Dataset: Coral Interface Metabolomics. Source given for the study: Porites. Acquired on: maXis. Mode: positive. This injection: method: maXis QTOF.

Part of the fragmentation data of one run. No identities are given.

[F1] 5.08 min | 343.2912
MZ  intensity %
95.0734  5
105.0201  12
105.0547  6
109.0909  6
123.1073  6
167.0760  6
183.1632  13
224.8649  6
227.8769  7
228.1020  6
240.2259  100
240.2718  6
241.2281  11
259.0919  8

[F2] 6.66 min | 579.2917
MZ  intensity %
111.9481  10
142.8942  10
149.0185  9
170.9945  12
203.1789  10
216.0283  9
301.1385  100
302.1421  26
306.7695  9
355.1887  9
371.1498  19
401.9958  9
459.1187  10
531.0172  9

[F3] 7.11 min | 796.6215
MZ  intensity %
112.8841  9
121.0143  9
169.0297  8
184.0653  100
212.8379  9
253.0576  11
350.8115  9
393.2083  9
426.8368  9
511.7678  9
524.5827  10
631.1177  10
735.0403  9
796.6248  27

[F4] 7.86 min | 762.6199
MZ  intensity %
196.8533  19
197.0709  17
210.1060  19
222.0185  17
434.6857  18
489.6882  25
494.6573  28
546.6143  22
548.6150  100
550.6077  30
552.6132  17
583.1833  18
606.5698  27
612.6180  17

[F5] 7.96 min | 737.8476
MZ  intensity %
196.8533  17
254.8198  45
256.8133  36
302.8618  18
309.8253  25
313.8223  22
314.7745  39
359.8642  43
361.8210  23
362.8248  100
364.8206  18
365.7776  20
367.7787  50
473.7862  26

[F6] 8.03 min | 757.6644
MZ  intensity %
98.9710  17
168.0258  17
274.7894  17
354.9303  17
372.1638  20
419.8955  19
428.7074  18
432.6920  23
436.6877  22
476.0199  18
483.8588  18
488.6507  100
546.6134  45
548.6059  22

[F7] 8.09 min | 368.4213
MZ  intensity %
120.0342  7
127.0764  10
140.0519  8
157.0875  6
169.0814  12
170.0573  11
187.0785  10
197.0568  8
201.1015  12
209.0842  6
291.9633  11
327.9622  6
366.1824  9
368.4211  100

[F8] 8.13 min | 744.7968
MZ  intensity %
184.0653  100
185.0673  15
196.8615  16
258.8097  17
316.7729  17
367.7798  23
369.7739  20
370.7303  15
371.7739  25
374.7341  23
420.7836  15
424.7849  17
427.7417  13
475.7912  14

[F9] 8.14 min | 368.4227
MZ  intensity %
55.9404  11
86.0425  12
95.0121  9
115.9914  10
119.9734  9
165.0652  10
170.0238  10
189.1044  9
237.1375  10
265.2208  10
271.1720  14
278.1399  11
288.1514  10
368.4236  100

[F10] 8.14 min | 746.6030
MZ  intensity %
184.0657  100
316.7805  14
367.7802  33
369.7786  46
372.7390  21
374.7315  25
376.7251  15
422.7808  13
425.7408  12
427.7292  19
428.7041  20
430.6976  13
478.7558  19
480.7405  18

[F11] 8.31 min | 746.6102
MZ  intensity %
184.0660  100
185.0693  22
314.7741  24
316.7704  17
369.7824  13
370.7429  13
371.7708  27
372.7304  49
424.7748  18
427.7348  30
428.6975  17
430.7006  28
432.6914  13
646.7401  13

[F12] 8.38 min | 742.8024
MZ  intensity %
184.0656  100
256.8261  26
309.8201  20
314.7733  19
362.8258  20
366.8264  26
367.7822  48
369.7777  31
372.7406  39
420.7827  36
422.7810  33
423.7379  30
476.7397  25
477.7831  24

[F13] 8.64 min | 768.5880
MZ  intensity %
146.9717  20
184.0655  100
254.8190  20
256.8257  13
258.8117  14
376.7244  14
432.6859  13
434.6857  15
492.6545  15
548.5997  14
550.5995  14
563.5448  14
709.5099  16
768.5775  18

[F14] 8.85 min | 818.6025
MZ  intensity %
86.0816  49
146.9705  35
180.9862  14
184.0629  26
204.0638  14
253.2914  14
309.3077  15
613.5593  22
635.5323  20
636.5408  20
759.5272  80
760.5314  24
761.5360  21
818.5978  100

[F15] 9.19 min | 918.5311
MZ  intensity %
81.0580  53
185.1125  58
193.0699  50
248.0608  50
260.1206  50
292.8237  54
305.9745  100
376.9927  56
430.0218  61
470.2090  52
548.9450  55
680.4529  50
818.5912  79
918.5191  76

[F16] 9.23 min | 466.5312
MZ  intensity %
136.0506  8
161.1272  9
168.0411  10
172.8164  9
195.1108  12
236.1157  10
242.2784  9
266.2801  10
269.2892  10
276.0447  9
369.9579  9
389.1817  8
419.1704  8
466.5309  100

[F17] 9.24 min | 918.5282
MZ  intensity %
167.0375  57
254.0355  61
285.0077  60
305.9655  100
365.1140  58
519.6674  81
616.2931  60
617.2972  80
617.3324  62
630.0787  72
656.6089  69
768.5770  73
818.6042  70
918.5209  63

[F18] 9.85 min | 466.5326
MZ  intensity %
82.9356  13
87.9580  12
97.0871  14
109.0556  16
111.1019  16
113.0446  13
163.0711  14
167.0247  13
184.8769  17
191.0226  12
191.1023  15
216.9232  11
285.8103  13
466.5337  100

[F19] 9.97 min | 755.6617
MZ  intensity %
151.0055  13
372.7343  19
374.7284  15
376.7272  24
427.7424  16
430.6968  42
432.6933  100
434.6906  32
436.6875  13
487.6960  18
488.6515  37
543.6552  13
548.4277  13
548.6157  15

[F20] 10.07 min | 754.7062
MZ  intensity %
256.8098  22
316.7728  20
372.7376  25
374.7265  27
376.7276  23
428.7018  28
430.6947  38
432.6955  100
434.6909  54
485.7017  48
486.6548  34
487.6954  26
488.6518  76
542.6970  20

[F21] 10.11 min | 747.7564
MZ  intensity %
184.0661  100
185.0677  15
367.7768  15
369.7762  17
370.7372  37
371.7742  20
372.7356  64
374.7320  39
376.7287  19
425.7390  20
427.7384  19
430.6982  34
432.6878  16
478.7458  17

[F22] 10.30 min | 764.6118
MZ  intensity %
198.8539  26
254.8202  21
256.8160  22
258.8101  34
337.8499  29
374.7238  19
430.6926  41
432.6923  31
434.6855  24
488.6562  41
546.6099  30
548.6069  51
550.6058  100
606.5713  39

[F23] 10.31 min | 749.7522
MZ  intensity %
184.0661  60
314.7881  34
369.7733  26
372.7348  66
374.7324  89
427.7380  39
428.6946  40
429.7371  32
430.6900  100
432.6875  97
434.6887  31
481.7110  28
485.6931  52
486.6539  42

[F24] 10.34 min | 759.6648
MZ  intensity %
198.8546  47
254.8164  72
256.8160  47
258.8079  43
312.7778  50
370.7369  34
372.7340  34
430.6978  48
434.6954  73
488.6501  35
490.6508  100
546.6095  37
548.6146  89
550.6294  43

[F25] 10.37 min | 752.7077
MZ  intensity %
254.8173  33
256.8158  22
372.7331  29
374.7335  35
427.7320  25
428.6966  26
430.6909  53
431.7244  20
432.6914  100
434.6880  47
483.6944  25
485.6940  20
486.6595  36
488.6537  98

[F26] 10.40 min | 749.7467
MZ  intensity %
184.0642  80
198.8576  35
256.8130  42
316.7732  30
369.7774  24
370.7346  36
372.7365  66
374.7319  41
425.7420  34
427.7350  33
428.6988  73
429.7339  26
430.6922  100
432.6891  53

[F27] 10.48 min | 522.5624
MZ  intensity %
82.9341  11
142.9089  10
195.0893  10
237.1043  14
242.2780  11
253.2734  10
270.3090  11
272.2834  11
282.3102  11
284.2929  17
375.0660  11
506.5613  16
520.5892  13
522.5646  100

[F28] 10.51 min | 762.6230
MZ  intensity %
196.8575  34
254.8187  48
256.8176  64
312.7835  50
372.7400  58
430.7007  49
432.6946  35
441.7141  43
490.6532  71
546.6143  82
548.6125  100
550.6128  73
604.5690  35
606.5654  38

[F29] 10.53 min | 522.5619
MZ  intensity %
97.0914  8
103.9967  7
109.0892  8
147.0067  8
167.0381  8
193.0620  9
214.9200  8
258.8071  8
270.2796  8
270.3129  15
284.2933  15
293.0895  8
520.4034  8
522.5651  100

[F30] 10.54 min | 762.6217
MZ  intensity %
198.8521  22
256.8128  28
258.8177  22
372.7361  23
374.7332  28
428.7000  33
430.7000  32
432.6984  30
488.6545  36
490.6561  35
546.6242  53
548.6116  100
550.6058  85
604.5688  23

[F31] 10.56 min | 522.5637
MZ  intensity %
116.0943  9
126.0970  12
151.0009  9
176.0648  10
233.0295  11
254.0520  10
257.2496  9
284.2893  20
286.8741  9
452.4778  12
461.2476  10
506.5339  10
520.5845  14
522.5638  100

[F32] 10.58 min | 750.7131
MZ  intensity %
198.8552  40
256.8170  48
372.7392  46
374.7312  56
425.7372  40
427.7408  38
428.7003  65
429.7342  62
430.6940  100
432.6925  92
434.6895  30
483.6964  46
485.7025  34
486.6580  49

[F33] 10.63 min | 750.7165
MZ  intensity %
184.0656  44
254.8231  22
314.7785  26
370.7511  28
372.7387  39
374.7312  61
425.7432  40
427.7350  42
428.6992  24
429.7329  35
430.6958  90
432.6899  100
485.6960  50
486.6599  28

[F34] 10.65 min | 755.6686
MZ  intensity %
256.8118  18
372.7361  34
376.7303  26
430.6949  33
432.6922  93
434.6888  51
436.6954  17
485.6975  33
486.6576  33
487.6986  31
488.6527  100
490.6525  79
492.6503  49
546.6094  24

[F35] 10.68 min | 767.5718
MZ  intensity %
374.7272  20
430.6932  19
546.6024  25
548.6124  27
550.6028  51
552.6028  38
552.6885  16
553.7203  16
554.6058  15
604.5639  23
606.5711  100
608.5656  60
610.5583  19
660.5449  19

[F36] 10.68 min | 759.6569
MZ  intensity %
256.8127  28
258.8094  40
372.7279  46
428.6975  30
430.6896  27
432.6907  49
434.6862  61
436.6845  37
486.6590  31
488.6575  39
492.6509  100
546.6077  38
548.6047  35
550.5989  34

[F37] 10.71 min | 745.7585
MZ  intensity %
184.0660  41
314.7802  30
367.7771  56
369.7765  79
370.7382  48
372.7391  77
374.7342  100
376.7288  30
422.7803  41
424.7772  35
425.7402  90
427.7308  43
428.6969  77
430.6957  91

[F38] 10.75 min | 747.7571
MZ  intensity %
184.0659  35
256.8185  24
258.8076  24
369.7753  25
370.7378  40
372.7379  95
374.7343  100
376.7288  23
425.7416  50
427.7388  50
428.6938  79
430.6927  76
432.6889  39
486.6537  24

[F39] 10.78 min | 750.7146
MZ  intensity %
254.8215  31
256.8125  38
372.7343  80
374.7295  33
376.7336  34
425.7386  37
427.7372  47
428.7008  54
430.6978  100
432.6953  67
434.6895  29
481.6988  32
483.7071  42
488.6557  47

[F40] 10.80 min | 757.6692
MZ  intensity %
258.8134  19
314.7789  25
374.7299  29
376.7305  21
428.6973  19
430.6955  25
432.6954  47
434.6890  70
436.6917  24
487.6894  24
488.6548  82
490.6526  100
544.6127  25
546.6193  48

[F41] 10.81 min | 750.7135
MZ  intensity %
254.8183  30
256.8159  26
258.8086  24
372.7375  52
374.7342  69
427.7376  35
428.6970  59
429.7378  28
430.6980  100
432.6940  52
483.6940  33
485.6969  38
486.6621  30
488.6509  60

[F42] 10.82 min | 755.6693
MZ  intensity %
233.0167  20
256.8157  24
374.7312  20
429.7354  20
430.6953  38
432.6896  100
434.6881  60
485.6939  28
486.6588  27
487.6941  20
488.6541  62
492.6501  49
544.6184  25
546.6146  16

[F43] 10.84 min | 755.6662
MZ  intensity %
254.8203  28
256.8132  17
258.8122  14
372.7361  28
374.7312  18
376.7307  24
427.7437  16
428.6954  18
430.6938  25
432.6938  86
434.6861  100
486.6519  40
488.6538  62
546.6104  16

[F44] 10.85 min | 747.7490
MZ  intensity %
254.8170  31
256.8143  37
314.7692  29
370.7357  32
371.7716  29
372.7338  85
374.7317  83
376.7256  31
425.7402  56
427.7380  54
428.6976  85
430.6937  100
432.6910  61
482.7397  25

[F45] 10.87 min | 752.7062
MZ  intensity %
254.8196  22
372.7329  21
374.7347  42
427.7346  24
428.7002  42
430.6930  100
432.6872  78
434.6871  43
483.6937  26
485.6952  23
486.6600  32
487.6931  28
488.6506  69
490.6516  23

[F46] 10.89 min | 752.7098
MZ  intensity %
254.8122  30
374.7346  78
376.7334  51
427.7390  52
428.7017  25
429.7334  28
430.6953  100
432.6909  90
434.6942  63
485.6920  54
486.6559  45
487.6953  28
488.6527  49
490.6523  27

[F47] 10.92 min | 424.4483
MZ  intensity %
67.0254  12
100.0995  11
140.8906  11
150.0491  14
151.0029  10
198.8607  14
200.1959  11
203.8963  12
215.1379  14
255.2281  12
256.0196  12
256.2565  16
298.3049  11
424.4486  100

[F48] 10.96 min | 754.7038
MZ  intensity %
312.7726  20
370.7572  21
374.7346  36
376.7275  26
428.6984  37
430.6917  68
432.6914  100
434.6871  45
436.6894  32
485.6909  48
486.6582  36
488.6553  86
544.6176  19
546.6171  25

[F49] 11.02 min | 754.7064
MZ  intensity %
254.8179  47
370.7402  21
374.7328  50
376.7392  38
428.6944  25
430.6966  68
432.6931  77
434.6922  43
436.6919  20
483.6951  20
486.6550  49
488.6536  100
490.6543  69
492.6540  30

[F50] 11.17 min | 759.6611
MZ  intensity %
97.0648  24
254.8152  29
370.7433  28
374.7375  27
428.6910  28
430.6951  44
432.6898  27
434.6869  45
488.6558  51
490.6514  100
544.6159  40
546.6149  65
548.6120  28
550.6001  29

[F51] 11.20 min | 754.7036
MZ  intensity %
133.0731  12
254.8169  15
314.7766  12
372.7321  23
374.7348  35
430.6946  48
432.6894  100
434.6878  60
436.6859  14
485.6910  24
486.6548  32
488.6501  56
544.6176  12
546.6183  17

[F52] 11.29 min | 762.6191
MZ  intensity %
196.8601  31
198.8554  31
254.8191  31
256.8148  44
312.7734  34
430.6953  92
432.6918  49
436.6895  31
490.6534  77
492.6516  99
546.6138  60
548.6096  73
550.6053  100
552.5986  54

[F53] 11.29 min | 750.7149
MZ  intensity %
196.8575  31
369.7812  39
372.7393  96
374.7333  59
376.7356  28
428.7002  58
429.7267  26
430.6963  100
432.6917  57
434.6868  39
483.6997  26
486.6587  50
487.6976  27
488.6567  34

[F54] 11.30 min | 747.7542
MZ  intensity %
367.7835  35
369.7775  33
370.7372  55
370.7827  30
372.7377  100
374.7325  81
425.7388  61
427.7396  28
428.6962  92
429.7242  29
430.6924  73
432.6960  44
480.7409  38
481.6965  30

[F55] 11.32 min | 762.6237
MZ  intensity %
256.8152  51
316.7708  17
428.7020  24
430.6949  27
432.6922  37
434.6897  27
436.6817  22
488.6503  39
490.6502  54
544.6144  40
546.6096  31
548.6107  100
550.6087  70
604.5791  20

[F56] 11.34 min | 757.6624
MZ  intensity %
254.8157  29
256.8144  38
370.7351  21
372.7324  38
428.6949  22
430.6958  46
432.6899  37
434.6862  59
436.6820  22
488.6519  100
490.6516  81
492.6504  33
546.6141  35
548.6082  28

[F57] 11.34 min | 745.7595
MZ  intensity %
314.7717  32
316.7680  28
369.7748  35
370.7419  32
371.7793  23
372.7357  100
374.7333  44
425.7404  52
427.7386  24
428.6955  33
430.6968  47
432.6898  24
478.7400  24
480.7477  27

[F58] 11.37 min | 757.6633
MZ  intensity %
198.8540  15
256.8118  33
372.7345  34
376.7267  22
430.6926  31
432.6917  24
434.6890  64
436.6915  29
486.6618  30
488.6520  100
490.6511  84
540.6971  19
544.6143  17
546.6122  44

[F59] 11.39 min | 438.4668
MZ  intensity %
83.0716  12
95.0741  14
114.1126  13
139.0236  12
149.0162  15
158.1483  11
165.1162  11
176.0619  11
205.0023  12
206.0740  13
214.2115  13
215.2178  15
379.2151  11
438.4643  100

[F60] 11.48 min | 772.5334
MZ  intensity %
196.8542  43
256.8157  100
258.8156  34
314.7790  35
374.7313  36
428.7045  70
430.6971  47
432.6921  52
434.6909  27
492.6528  53
548.6121  38
550.6125  32
552.6036  28
666.5187  28
